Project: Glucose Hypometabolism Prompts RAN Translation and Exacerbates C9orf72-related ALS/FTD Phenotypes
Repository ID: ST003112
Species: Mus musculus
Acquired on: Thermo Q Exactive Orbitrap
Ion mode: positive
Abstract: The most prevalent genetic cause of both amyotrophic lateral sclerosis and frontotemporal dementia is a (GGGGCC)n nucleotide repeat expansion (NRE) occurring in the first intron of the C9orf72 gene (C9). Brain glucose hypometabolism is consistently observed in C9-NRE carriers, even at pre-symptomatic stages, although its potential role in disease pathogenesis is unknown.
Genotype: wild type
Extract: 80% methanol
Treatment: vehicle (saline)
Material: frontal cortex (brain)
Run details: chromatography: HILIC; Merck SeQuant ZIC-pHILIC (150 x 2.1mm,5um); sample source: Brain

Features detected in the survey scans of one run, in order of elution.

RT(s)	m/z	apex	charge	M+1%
636	132.065	6.7e4	-	-
636	260.134	6.4e4	-	-
636	233.148	5.6e4	-	-
636	193.143	5.0e4	-	-
636	212.105	4.8e4	-	-
636	279.117	4.6e4	-	-
636	150.054	4.4e4	-	-
636	304.174	3.7e4	-	-
636	134.071	3.4e4	-	-
637	95.060	4.8e5	-	-
637	112.086	4.0e5	-	-
637	452.215	2.8e5	1	19
637	198.084	2.1e5	-	-
637	231.064	2.1e5	-	-
637	164.091	2.0e5	-	-
637	268.103	1.7e5	-	-
637	205.060	9.4e4	-	-
637	270.107	7.1e4	-	-
637	320.202	6.8e4	-	-
637	144.101	6.0e4	-	-
637	82.048	5.1e4	-	-
637	150.058	4.7e4	-	-
637	204.086	4.3e4	-	-
637	212.148	3.9e4	-	-
637	135.055	3.8e4	-	-
637	100.039	3.0e4	-	-
638	157.073	2.3e5	-	-
638	252.107	2.0e5	-	-
638	263.110	1.5e5	-	-
638	172.152	9.9e4	-	-
638	179.128	9.2e4	-	-
638	174.127	7.8e4	-	-
638	106.053	6.9e4	-	-
638	142.086	5.9e4	-	-
638	153.065	5.7e4	-	-
638	303.050	5.7e4	-	-
638	180.112	4.7e4	-	-
638	150.013	4.5e4	-	-
638	127.050	4.1e4	-	-
640	224.102	4.2e5	1	12
